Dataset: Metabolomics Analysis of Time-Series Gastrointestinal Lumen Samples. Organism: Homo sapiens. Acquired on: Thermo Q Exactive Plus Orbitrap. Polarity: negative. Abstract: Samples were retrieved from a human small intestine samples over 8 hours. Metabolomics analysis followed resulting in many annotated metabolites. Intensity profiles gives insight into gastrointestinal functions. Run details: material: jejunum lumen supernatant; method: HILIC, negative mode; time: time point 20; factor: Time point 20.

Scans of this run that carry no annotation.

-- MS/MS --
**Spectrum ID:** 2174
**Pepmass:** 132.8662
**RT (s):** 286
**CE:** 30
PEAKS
125.1434,86
132.8662,10000

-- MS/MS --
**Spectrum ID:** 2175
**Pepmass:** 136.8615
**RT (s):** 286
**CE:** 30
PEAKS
52.1816,184
62.6369,184
63.7647,199
81.3510,207
89.7757,206
96.1333,207
123.0425,191
136.8612,10000

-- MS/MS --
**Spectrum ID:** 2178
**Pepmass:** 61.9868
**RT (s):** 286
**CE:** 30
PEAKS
61.9868,10000

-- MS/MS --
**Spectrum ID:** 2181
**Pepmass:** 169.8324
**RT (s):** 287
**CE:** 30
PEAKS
66.1932,226
86.3910,236
132.8661,3101
134.8638,10000
169.8326,2629

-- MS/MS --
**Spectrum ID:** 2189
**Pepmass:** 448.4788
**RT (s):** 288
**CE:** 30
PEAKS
74.0231,10000
112.0730,245
386.3048,722

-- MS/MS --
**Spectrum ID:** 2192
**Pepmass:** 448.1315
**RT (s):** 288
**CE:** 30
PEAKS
74.0231,10000
112.0731,307
386.3051,667

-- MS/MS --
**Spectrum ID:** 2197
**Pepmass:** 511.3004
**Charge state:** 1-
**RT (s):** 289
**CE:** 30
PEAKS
61.9868,10000
197.3295,432
197.3505,405
448.3036,544

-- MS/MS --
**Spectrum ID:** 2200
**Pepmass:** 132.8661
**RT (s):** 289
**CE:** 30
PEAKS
92.0375,89
98.9988,88
132.8662,10000

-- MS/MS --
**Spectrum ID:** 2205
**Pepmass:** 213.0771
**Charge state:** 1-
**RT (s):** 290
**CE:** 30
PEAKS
58.9912,112
63.9609,464
64.9687,1143
140.9997,149
147.0990,234
149.1152,941
197.9910,130
213.0769,10000

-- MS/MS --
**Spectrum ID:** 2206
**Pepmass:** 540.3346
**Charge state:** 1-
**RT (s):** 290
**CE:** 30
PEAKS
60.0366,187
180.0811,123
294.9500,120
540.3347,10000

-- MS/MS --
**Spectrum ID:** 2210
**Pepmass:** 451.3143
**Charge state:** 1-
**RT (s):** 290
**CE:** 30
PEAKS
74.0231,2817
75.0197,70
75.0264,491
76.0274,820
99.8588,61
214.9909,59
270.9758,60
389.3171,122
403.0464,62
451.3138,10000

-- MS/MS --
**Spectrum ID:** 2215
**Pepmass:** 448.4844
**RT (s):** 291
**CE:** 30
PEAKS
74.0231,10000
112.0729,222
386.3047,693

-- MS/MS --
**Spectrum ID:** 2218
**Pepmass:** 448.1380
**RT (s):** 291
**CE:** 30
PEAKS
74.0231,10000
112.0730,313
386.3044,668

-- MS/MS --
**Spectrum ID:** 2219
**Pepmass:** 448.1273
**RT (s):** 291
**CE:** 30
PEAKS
74.0231,10000
112.0731,288
386.3046,784

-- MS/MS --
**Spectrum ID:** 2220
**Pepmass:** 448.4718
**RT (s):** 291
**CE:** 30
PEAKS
74.0231,10000
112.0731,311
386.3045,638

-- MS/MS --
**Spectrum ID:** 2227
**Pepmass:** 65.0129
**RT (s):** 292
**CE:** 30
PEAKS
57.0597,125
65.0129,10000

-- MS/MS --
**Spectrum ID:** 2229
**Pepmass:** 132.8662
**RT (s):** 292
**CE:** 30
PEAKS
52.7343,111
55.3655,117
71.5075,124
132.8662,10000

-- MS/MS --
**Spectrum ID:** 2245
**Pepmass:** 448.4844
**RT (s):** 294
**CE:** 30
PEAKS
74.0231,10000
112.0729,270
386.3043,317
402.2974,256
404.3155,519

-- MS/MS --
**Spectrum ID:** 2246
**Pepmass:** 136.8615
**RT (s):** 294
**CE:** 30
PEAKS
52.3049,226
56.9795,236
101.7104,223
136.8611,10000

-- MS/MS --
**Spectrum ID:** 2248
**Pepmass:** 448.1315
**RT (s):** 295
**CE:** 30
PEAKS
74.0231,10000
112.0732,277
386.3046,295
402.2994,218
404.3156,601

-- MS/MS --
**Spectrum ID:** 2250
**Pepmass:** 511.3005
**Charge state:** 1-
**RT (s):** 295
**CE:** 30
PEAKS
61.9868,10000
448.3059,2080

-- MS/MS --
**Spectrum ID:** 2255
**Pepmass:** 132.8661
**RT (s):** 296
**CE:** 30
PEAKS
71.8875,74
79.9379,78
132.8662,10000

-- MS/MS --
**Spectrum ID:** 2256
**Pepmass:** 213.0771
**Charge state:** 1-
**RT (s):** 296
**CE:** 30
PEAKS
63.9607,547
64.9687,1218
93.0525,102
136.0421,105
147.0993,418
149.1151,1010
182.8287,92
195.1277,94
197.9900,120
213.0769,10000

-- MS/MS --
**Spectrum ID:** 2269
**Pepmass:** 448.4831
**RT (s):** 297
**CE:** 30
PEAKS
74.0231,10000
112.0730,344
402.3005,349
404.3154,702

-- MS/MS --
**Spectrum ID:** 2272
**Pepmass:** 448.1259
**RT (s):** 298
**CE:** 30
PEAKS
74.0231,10000
112.0731,354
402.3008,346
404.3157,941

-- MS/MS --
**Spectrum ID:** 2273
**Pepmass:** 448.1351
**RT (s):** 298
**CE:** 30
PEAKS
74.0231,10000
112.0731,297
402.2993,382
404.3155,789

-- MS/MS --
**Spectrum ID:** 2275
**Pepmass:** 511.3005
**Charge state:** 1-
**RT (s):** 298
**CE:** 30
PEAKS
61.9868,10000
94.4518,224
116.9739,237
202.3573,290
448.3055,2489

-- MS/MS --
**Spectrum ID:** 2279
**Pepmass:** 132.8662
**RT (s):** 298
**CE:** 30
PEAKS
65.9292,93
127.2709,103
132.8662,10000

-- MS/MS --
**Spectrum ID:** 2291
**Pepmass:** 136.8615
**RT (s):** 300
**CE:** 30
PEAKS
74.8908,194
93.0443,204
136.8611,10000

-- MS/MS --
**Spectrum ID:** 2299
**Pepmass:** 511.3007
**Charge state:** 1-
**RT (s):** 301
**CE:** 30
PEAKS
51.8995,278
61.9868,10000
197.1593,722
197.1813,1625
279.7336,302
368.7478,278
448.3059,1698
511.2935,440

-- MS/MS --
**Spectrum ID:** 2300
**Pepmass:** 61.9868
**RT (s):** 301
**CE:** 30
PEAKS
61.9868,10000

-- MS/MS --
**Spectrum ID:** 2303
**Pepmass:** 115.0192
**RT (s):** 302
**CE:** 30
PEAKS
68.2015,1202
84.0763,1204
86.6652,1196
111.4590,1030
115.0191,10000

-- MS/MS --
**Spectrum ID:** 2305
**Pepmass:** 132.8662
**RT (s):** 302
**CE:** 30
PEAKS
55.9670,53
57.8891,51
62.0884,56
85.0681,55
95.9046,50
97.0392,52
112.1290,51
115.8946,55
132.8662,10000

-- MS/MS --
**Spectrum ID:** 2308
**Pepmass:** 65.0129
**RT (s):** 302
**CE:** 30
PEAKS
50.6221,132
65.0129,10000

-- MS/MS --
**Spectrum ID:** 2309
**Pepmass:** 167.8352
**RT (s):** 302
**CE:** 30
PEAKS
132.8661,10000
167.8353,2025

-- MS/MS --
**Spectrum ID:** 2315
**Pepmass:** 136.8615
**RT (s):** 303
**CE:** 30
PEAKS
61.9275,162
67.9176,181
103.6633,179
108.7952,206
136.8612,10000

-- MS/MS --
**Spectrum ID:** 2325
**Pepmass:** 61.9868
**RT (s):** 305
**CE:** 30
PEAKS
61.9868,10000

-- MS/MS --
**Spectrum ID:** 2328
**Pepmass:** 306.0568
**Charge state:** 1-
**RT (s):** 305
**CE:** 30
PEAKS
50.0367,253
61.9868,10000
62.5129,211
74.6996,207
197.8297,233

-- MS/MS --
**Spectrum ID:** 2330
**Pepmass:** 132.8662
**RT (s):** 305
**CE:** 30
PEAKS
125.0376,73
132.8662,10000

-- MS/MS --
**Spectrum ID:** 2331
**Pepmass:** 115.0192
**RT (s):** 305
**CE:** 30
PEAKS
51.3651,1093
59.3982,1089
68.2167,1058
115.0192,10000

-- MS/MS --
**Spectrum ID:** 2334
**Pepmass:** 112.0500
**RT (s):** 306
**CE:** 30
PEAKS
50.4565,145
51.8789,175
69.2358,158
74.5941,149
76.3975,161
112.0500,10000

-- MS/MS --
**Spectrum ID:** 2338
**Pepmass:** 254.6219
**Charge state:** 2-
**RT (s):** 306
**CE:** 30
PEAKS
52.6596,203
74.0231,10000
81.2531,211
91.1439,248
96.9585,4602
141.6109,269
197.1805,1138
218.3529,232
254.6218,6733
325.9620,260
435.2202,4207
436.2190,311

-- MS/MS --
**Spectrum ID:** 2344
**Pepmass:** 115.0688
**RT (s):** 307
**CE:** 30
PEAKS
95.9219,123
97.0448,149
115.0689,10000

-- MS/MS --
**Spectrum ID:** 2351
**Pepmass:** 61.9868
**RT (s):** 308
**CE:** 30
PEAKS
61.9868,10000

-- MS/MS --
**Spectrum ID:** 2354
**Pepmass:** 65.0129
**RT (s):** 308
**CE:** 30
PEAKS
50.9168,102
65.0129,10000

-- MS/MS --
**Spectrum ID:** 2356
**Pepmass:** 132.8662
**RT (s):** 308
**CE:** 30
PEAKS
108.9621,90
132.8662,10000

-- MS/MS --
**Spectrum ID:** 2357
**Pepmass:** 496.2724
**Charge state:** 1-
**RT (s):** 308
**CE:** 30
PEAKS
55.1406,352
55.1440,115
124.0646,125
124.0749,76
496.2722,10000

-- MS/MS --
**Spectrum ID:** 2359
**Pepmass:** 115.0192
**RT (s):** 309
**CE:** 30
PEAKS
66.9861,1135
115.0194,10000

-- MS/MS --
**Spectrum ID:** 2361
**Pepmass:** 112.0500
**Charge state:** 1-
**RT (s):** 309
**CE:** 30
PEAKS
58.0283,66
69.0077,169
112.0500,10000

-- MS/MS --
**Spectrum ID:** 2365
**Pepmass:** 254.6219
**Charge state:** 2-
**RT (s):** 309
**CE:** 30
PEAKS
57.9766,488
74.0231,8857
96.9586,4382
112.3514,385
197.1904,3022
254.6218,10000
304.2098,695
435.2198,4641
436.2195,600

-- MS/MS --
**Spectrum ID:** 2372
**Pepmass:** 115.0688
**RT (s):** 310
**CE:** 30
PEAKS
52.3775,186
55.8029,146
75.5393,166
115.0688,10000

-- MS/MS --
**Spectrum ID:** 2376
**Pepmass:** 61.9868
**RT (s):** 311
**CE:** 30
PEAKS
61.9868,10000

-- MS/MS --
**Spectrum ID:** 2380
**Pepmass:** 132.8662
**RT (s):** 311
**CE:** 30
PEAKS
52.9492,68
132.8662,10000

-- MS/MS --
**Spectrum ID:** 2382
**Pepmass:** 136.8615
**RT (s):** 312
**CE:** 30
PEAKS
56.2694,191
72.3775,152
88.4769,168
136.8612,10000

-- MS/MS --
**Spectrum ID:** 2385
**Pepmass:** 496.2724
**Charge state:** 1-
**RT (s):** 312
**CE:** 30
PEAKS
124.0639,112
124.0755,77
496.2721,10000

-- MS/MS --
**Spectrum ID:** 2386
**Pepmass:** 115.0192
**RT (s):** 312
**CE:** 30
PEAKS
54.0356,1241
115.0195,10000

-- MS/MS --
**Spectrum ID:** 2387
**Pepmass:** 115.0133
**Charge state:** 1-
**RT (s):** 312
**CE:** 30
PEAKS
71.9654,10000

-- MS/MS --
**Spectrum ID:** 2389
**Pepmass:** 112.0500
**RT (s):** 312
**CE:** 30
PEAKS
58.8166,397
63.5387,481
76.5107,410
92.0806,459
105.2482,410
112.0500,10000

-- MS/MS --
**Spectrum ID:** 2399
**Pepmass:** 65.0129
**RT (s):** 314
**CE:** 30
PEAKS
52.7857,121
65.0129,10000

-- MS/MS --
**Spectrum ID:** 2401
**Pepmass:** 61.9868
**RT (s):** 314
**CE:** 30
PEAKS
61.9868,10000

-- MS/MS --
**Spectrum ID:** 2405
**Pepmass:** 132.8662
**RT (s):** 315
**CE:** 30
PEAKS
132.8662,10000

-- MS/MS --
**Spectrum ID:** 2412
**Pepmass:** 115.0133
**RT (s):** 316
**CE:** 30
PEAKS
52.4095,9187
74.5699,10000

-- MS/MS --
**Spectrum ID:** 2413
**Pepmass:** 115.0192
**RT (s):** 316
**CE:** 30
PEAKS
76.9705,1066
115.0195,10000

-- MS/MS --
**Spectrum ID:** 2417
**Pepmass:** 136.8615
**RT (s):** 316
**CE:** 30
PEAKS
56.8321,155
96.6553,172
136.8612,10000

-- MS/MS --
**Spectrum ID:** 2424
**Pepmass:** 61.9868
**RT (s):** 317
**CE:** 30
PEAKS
61.9868,10000

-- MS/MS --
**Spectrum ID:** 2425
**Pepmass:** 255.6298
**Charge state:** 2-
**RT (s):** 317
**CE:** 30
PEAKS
74.0231,7905
96.9583,1816
197.2451,853
219.8443,2642
255.6295,10000
293.8071,173
304.1913,159
304.2227,206
437.2349,4709
437.2989,276
438.2372,683

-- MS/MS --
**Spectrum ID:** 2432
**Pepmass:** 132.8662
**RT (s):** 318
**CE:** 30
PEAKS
107.1255,102
108.8538,79
132.8662,10000

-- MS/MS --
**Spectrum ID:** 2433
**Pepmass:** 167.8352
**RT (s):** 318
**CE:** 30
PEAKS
132.8662,10000
167.8352,1852

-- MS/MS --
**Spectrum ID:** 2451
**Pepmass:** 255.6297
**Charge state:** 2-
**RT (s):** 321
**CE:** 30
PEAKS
74.0231,7705
81.1771,228
96.9190,270
96.9585,1726
97.5261,249
191.7187,231
201.7333,315
255.6296,10000
388.6385,212
421.3889,229
437.2350,4238
438.2376,321
472.4354,252
503.4509,275

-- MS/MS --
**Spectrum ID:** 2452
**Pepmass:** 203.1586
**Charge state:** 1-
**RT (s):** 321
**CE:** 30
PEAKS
63.1009,7983
97.5160,8643
102.3328,8916
108.6029,8013
110.3257,9331
113.0605,7935
131.7991,9644
196.9178,10000

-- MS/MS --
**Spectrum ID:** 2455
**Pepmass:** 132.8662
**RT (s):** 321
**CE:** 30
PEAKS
58.9426,97
75.0942,97
129.2609,116
132.8662,10000

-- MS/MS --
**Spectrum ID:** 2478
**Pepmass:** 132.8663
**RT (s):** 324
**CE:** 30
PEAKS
76.1048,69
132.8662,10000

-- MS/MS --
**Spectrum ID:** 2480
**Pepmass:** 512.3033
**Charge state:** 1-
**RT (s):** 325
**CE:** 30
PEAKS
56.9219,387
56.9254,87
61.9866,63
74.0232,464
96.9586,214
128.0731,132
128.0833,88
197.1611,331
304.1949,52
432.3101,1902
444.2025,50
512.3058,10000

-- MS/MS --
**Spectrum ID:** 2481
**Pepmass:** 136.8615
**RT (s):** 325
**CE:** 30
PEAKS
65.0877,224
77.8976,184
136.8611,10000

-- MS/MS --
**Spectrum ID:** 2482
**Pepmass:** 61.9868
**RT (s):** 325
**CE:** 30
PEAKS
61.9868,10000

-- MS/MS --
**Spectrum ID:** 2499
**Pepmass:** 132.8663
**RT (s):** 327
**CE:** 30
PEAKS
69.9153,66
98.9325,77
132.8662,10000

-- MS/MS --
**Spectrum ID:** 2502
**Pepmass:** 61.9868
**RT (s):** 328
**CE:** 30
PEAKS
61.9868,10000

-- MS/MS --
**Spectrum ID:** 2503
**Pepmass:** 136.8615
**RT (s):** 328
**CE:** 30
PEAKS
60.7416,209
68.5192,198
84.5311,174
136.8612,10000

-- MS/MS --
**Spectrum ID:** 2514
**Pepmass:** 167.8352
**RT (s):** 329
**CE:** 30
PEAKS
132.8662,10000
167.8350,2213

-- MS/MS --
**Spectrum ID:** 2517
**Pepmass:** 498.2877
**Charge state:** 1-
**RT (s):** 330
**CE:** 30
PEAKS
498.1138,90
498.2877,10000
498.4615,54
498.5105,60

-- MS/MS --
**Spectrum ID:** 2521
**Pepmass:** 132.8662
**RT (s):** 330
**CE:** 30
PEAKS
57.9013,109
73.8347,119
86.0161,124
132.8662,10000

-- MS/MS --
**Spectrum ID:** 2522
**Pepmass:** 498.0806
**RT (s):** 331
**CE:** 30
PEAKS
498.1536,52
498.2876,10000
498.4245,57
498.4653,88

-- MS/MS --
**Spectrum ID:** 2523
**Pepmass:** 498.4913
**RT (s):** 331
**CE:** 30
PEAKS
498.1148,85
498.1530,50
498.2876,10000
498.4624,59
498.5081,61

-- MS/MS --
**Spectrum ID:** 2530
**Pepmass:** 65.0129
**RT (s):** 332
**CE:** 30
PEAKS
65.0129,10000

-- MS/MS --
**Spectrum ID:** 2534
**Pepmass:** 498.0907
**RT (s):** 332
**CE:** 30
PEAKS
55.3645,10000
55.3679,3667

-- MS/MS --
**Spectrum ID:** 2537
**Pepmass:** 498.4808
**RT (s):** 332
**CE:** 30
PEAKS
498.1148,83
498.2877,10000
498.4615,51
498.5100,59

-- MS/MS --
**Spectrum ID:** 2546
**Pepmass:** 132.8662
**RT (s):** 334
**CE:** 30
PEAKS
132.8662,10000

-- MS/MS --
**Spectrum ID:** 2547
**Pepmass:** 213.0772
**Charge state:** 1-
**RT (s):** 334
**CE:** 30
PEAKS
63.9607,547
64.9686,1226
92.0491,167
93.0524,123
107.0691,112
141.0006,144
142.0021,131
147.0997,532
149.1147,1151
172.1993,107
177.9021,215
197.9907,156
213.0769,10000

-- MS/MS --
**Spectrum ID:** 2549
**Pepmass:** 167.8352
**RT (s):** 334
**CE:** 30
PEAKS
132.8662,10000
167.8354,2260

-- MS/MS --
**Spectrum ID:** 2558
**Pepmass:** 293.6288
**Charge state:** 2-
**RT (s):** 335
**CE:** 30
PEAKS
50.4192,57
73.4056,91
79.9560,70
90.5787,59
94.5304,75
96.9586,137
122.1337,73
134.4510,61
138.3049,64
180.8638,65
236.1055,85
293.6289,10000
435.9305,71
490.2975,98

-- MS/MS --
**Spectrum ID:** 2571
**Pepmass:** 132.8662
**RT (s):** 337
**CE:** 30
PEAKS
51.9972,81
60.9115,79
71.0410,81
132.8662,10000
